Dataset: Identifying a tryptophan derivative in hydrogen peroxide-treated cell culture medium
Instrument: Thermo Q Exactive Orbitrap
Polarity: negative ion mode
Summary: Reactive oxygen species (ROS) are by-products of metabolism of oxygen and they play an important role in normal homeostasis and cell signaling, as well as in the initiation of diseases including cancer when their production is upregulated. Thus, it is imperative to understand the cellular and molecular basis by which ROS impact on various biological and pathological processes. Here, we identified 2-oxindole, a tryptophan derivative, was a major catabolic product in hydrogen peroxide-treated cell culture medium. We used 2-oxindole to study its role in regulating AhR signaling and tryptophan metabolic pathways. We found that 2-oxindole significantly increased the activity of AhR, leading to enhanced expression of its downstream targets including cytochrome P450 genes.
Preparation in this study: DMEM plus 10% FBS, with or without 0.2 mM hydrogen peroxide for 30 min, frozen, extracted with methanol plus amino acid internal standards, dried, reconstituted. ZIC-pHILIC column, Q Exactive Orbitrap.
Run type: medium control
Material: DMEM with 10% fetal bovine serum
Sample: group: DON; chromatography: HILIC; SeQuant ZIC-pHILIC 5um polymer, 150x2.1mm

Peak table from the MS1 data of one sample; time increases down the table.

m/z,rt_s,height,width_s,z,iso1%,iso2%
485.352,1479,1.4e5,23,-,-,-
261.918,1479,1.3e5,23,-,-,-
813.736,1479,1.2e5,22,-,-,-
905.058,1479,1.2e5,28,-,-,-
68.601,1479,1.2e5,21,-,-,-
800.773,1479,1.0e5,16,-,-,-
85.453,1479,1.0e5,22,-,-,-
112.022,1479,9.8e4,24,-,-,-
93.018,1479,9.6e4,32,-,-,-
186.998,1479,9.2e4,27,-,-,-
201.335,1479,8.4e4,27,-,-,-
373.885,1479,8.3e4,29,-,-,-
223.511,1479,6.3e4,28,-,-,-
131.310,1479,6.0e4,39,-,-,-
556.238,1479,5.8e4,14,-,-,-
81.969,1479,4.9e4,25,-,-,-
303.909,1481,1.6e5,16,-,-,-
725.809,1481,1.6e5,16,-,-,-
348.002,1481,1.5e5,22,-,-,-
139.993,1481,1.5e5,20,-,-,-
163.073,1481,1.4e5,22,-,-,-
505.362,1481,1.3e5,24,-,-,-
496.344,1481,1.3e5,18,-,-,-
384.876,1481,1.2e5,27,-,-,-
81.990,1481,1.2e5,14,-,-,-
229.121,1481,1.2e5,24,-,-,-
739.261,1481,1.2e5,16,-,-,-
250.920,1481,1.2e5,36,-,-,-
258.909,1481,1.2e5,39,-,-,-
611.327,1481,1.1e5,25,-,-,-
91.416,1481,1.1e5,22,-,-,-
368.009,1481,1.1e5,25,-,-,-
168.972,1481,1.1e5,28,-,-,-
228.743,1481,1.1e5,23,-,-,-
258.559,1481,1.0e5,22,-,-,-
703.515,1481,1.0e5,21,-,-,-
406.871,1481,1.0e5,23,-,-,-
399.870,1481,9.5e4,28,-,-,-
115.443,1481,9.0e4,20,-,-,-
69.786,1481,8.5e4,19,-,-,-
134.594,1481,8.4e4,31,-,-,-
472.840,1481,8.4e4,28,-,-,-
394.851,1481,8.2e4,44,-,-,-
440.692,1481,8.0e4,20,3,104,-
864.746,1481,7.9e4,21,-,-,-
78.487,1481,7.8e4,22,-,-,-
402.884,1481,7.6e4,20,-,-,-
93.243,1481,7.0e4,12,-,-,-
68.959,1481,6.9e4,21,-,-,-
682.126,1481,6.8e4,10,-,-,-
438.866,1481,6.4e4,39,-,-,-
80.024,1481,6.4e4,32,-,-,-
108.658,1481,6.2e4,21,-,-,-
882.783,1481,5.9e4,17,-,-,-
88.386,1481,5.8e4,28,-,-,-
67.604,1481,5.8e4,25,-,-,-
758.755,1483,1.7e5,16,-,-,-
758.780,1483,1.6e5,20,-,-,-
144.942,1483,1.6e5,29,-,-,-
780.765,1483,1.5e5,14,-,-,-
833.746,1483,1.5e5,19,-,-,-
798.800,1483,1.4e5,18,-,-,-
182.999,1483,1.3e5,10,-,-,-
185.975,1483,1.3e5,16,-,-,-
143.990,1483,1.2e5,25,-,-,-
608.852,1483,1.1e5,24,-,-,-
738.114,1483,1.1e5,16,-,-,-
547.353,1483,1.1e5,21,-,-,-
326.406,1483,1.1e5,30,-,-,-
569.336,1483,1.0e5,19,-,-,-
727.781,1483,9.8e4,21,-,-,-
101.040,1483,8.2e4,24,-,-,-
809.788,1483,8.2e4,21,-,-,-
326.892,1483,8.2e4,23,-,-,-
294.628,1483,8.0e4,14,-,-,-
100.929,1483,8.0e4,30,-,-,-
586.819,1483,7.7e4,14,-,-,-
362.891,1483,7.5e4,30,-,-,-
124.053,1483,7.5e4,26,-,-,-
295.180,1483,7.4e4,14,-,-,-
273.142,1483,6.8e4,33,-,-,-
115.443,1483,6.8e4,27,-,-,-
452.380,1483,6.6e4,26,-,-,-
419.867,1483,6.1e4,16,-,-,-
633.309,1483,5.6e4,12,-,-,-
123.041,1483,5.3e4,21,-,-,-
661.450,1483,5.3e4,24,-,-,-
335.231,1483,5.2e4,14,-,-,-
81.151,1483,4.6e4,32,-,-,-
256.927,1485,1.7e5,27,-,-,-
82.974,1485,1.5e5,24,-,-,-
686.279,1485,1.5e5,25,2,111,-
822.756,1485,1.4e5,18,-,-,-
68.601,1485,1.3e5,12,-,-,-
655.292,1485,1.2e5,20,-,-,-
628.513,1485,1.2e5,26,-,-,-
811.763,1485,1.2e5,18,-,-,-
769.772,1485,1.2e5,23,-,-,-
864.720,1485,1.1e5,20,-,-,-
279.341,1485,1.1e5,22,-,-,-
855.728,1485,1.1e5,16,-,-,-
269.004,1485,1.0e5,26,-,-,-
185.012,1485,1.0e5,41,-,-,-
150.962,1485,9.6e4,36,-,-,-
296.919,1485,9.6e4,28,-,-,-
226.269,1485,9.5e4,31,-,-,-
983.676,1485,9.3e4,12,-,-,-
366.884,1485,8.8e4,28,-,-,-
121.881,1485,8.5e4,32,-,-,-
157.130,1485,8.0e4,25,-,-,-
178.962,1485,7.8e4,25,-,-,-
133.886,1485,7.5e4,28,-,-,-
100.563,1485,7.1e4,22,-,-,-
473.847,1485,6.9e4,16,-,-,-
723.461,1485,6.8e4,12,-,-,-
207.003,1485,6.7e4,31,-,-,-
121.028,1485,6.6e4,170,-,-,-
468.856,1485,6.1e4,10,-,-,-
886.728,1487,1.6e5,20,-,-,-
866.719,1487,1.5e5,18,-,-,-
577.852,1487,1.4e5,18,-,-,-
772.748,1487,1.2e5,14,-,-,-
242.945,1487,1.2e5,20,-,-,-
461.767,1487,1.1e5,25,-,-,-
123.016,1487,1.1e5,27,-,-,-
538.335,1487,1.1e5,7,-,-,-
81.014,1487,9.5e4,34,-,-,-
311.897,1487,7.9e4,34,-,-,-
138.424,1487,7.6e4,31,-,-,-
527.831,1487,7.5e4,22,-,-,-
71.541,1487,7.0e4,19,-,-,-
494.371,1487,6.9e4,24,-,-,-
789.778,1487,6.8e4,19,-,-,-
69.836,1487,5.0e4,32,-,-,-
141.007,1487,4.5e4,40,-,-,-
364.874,1489,1.6e5,36,-,-,-
83.024,1489,1.5e5,20,-,-,-
346.888,1489,1.4e5,26,-,-,-
379.874,1489,1.3e5,28,-,-,-
905.069,1489,1.2e5,15,-,-,-
417.856,1489,1.1e5,35,-,-,-
364.880,1489,1.1e5,26,-,-,-
527.344,1489,9.7e4,24,-,-,-
410.388,1489,9.2e4,27,-,-,-
142.981,1489,8.7e4,24,-,-,-
692.834,1489,8.4e4,24,-,-,-
602.307,1489,7.7e4,12,-,-,-
225.968,1489,4.6e4,10,-,-,-
356.885,1491,1.2e5,32,-,-,-
184.921,1491,1.1e5,35,-,-,-
385.865,1491,9.9e4,7,-,-,-
283.913,1491,9.4e4,23,-,-,-
402.372,1491,9.2e4,25,-,-,-
101.989,1491,7.5e4,14,-,-,-
342.898,1492,6.9e4,11,-,-,-
436.835,1492,6.0e4,13,-,-,-
100.564,1492,4.2e4,11,-,-,-
109.040,1494,1.6e5,18,-,-,-
80.964,1494,9.9e4,17,-,-,-
365.870,1494,4.0e4,9,-,-,-
303.903,1495,1.3e5,36,-,-,-
314.913,1495,7.1e4,6,-,-,-
264.899,1495,6.7e4,16,-,-,-
88.387,1495,2.9e4,12,-,-,-
101.060,1497,4.9e4,36,-,-,-
495.665,1497,2.9e4,12,-,-,-
350.870,1498,4.9e4,10,-,-,-
224.915,1498,4.4e4,16,-,-,-
328.879,1499,1.5e5,20,-,-,-
122.942,1499,9.9e4,14,-,-,-
283.906,1499,9.3e4,31,-,-,-
196.935,1499,7.0e4,23,-,-,-
80.024,1499,3.6e4,7,-,-,-
278.930,1499,3.4e4,10,-,-,-
478.858,1499,2.8e4,10,-,-,-
141.008,1499,2.5e4,9,-,-,-
244.906,1501,7.5e4,22,-,-,-
312.902,1501,7.1e4,11,-,-,-
310.878,1501,5.9e4,19,-,-,-
306.922,1501,5.1e4,15,-,-,-
352.894,1501,4.5e4,17,-,-,-
326.892,1501,4.3e4,6,-,-,-
122.035,1501,2.9e4,5,-,-,-
368.872,1501,2.3e4,10,-,-,-
158.934,1502,1.3e5,54,-,-,-
246.930,1502,1.3e5,24,-,-,-
224.906,1502,1.1e5,48,-,-,-
160.964,1502,7.8e4,19,-,-,-
185.014,1502,6.0e4,11,-,-,-
184.922,1502,5.8e4,15,-,-,-
286.922,1502,4.9e4,16,-,-,-
384.894,1502,4.5e4,9,-,-,-
318.922,1502,4.0e4,15,-,-,-
162.846,1502,3.5e4,9,-,-,-
240.950,1502,3.4e4,15,-,-,-
628.521,1502,2.8e4,5,-,-,-
118.951,1502,2.1e4,10,-,-,-
91.039,1503,1.5e5,10,-,-,-
292.908,1503,8.8e4,44,-,-,-
158.943,1503,3.9e4,13,-,-,-
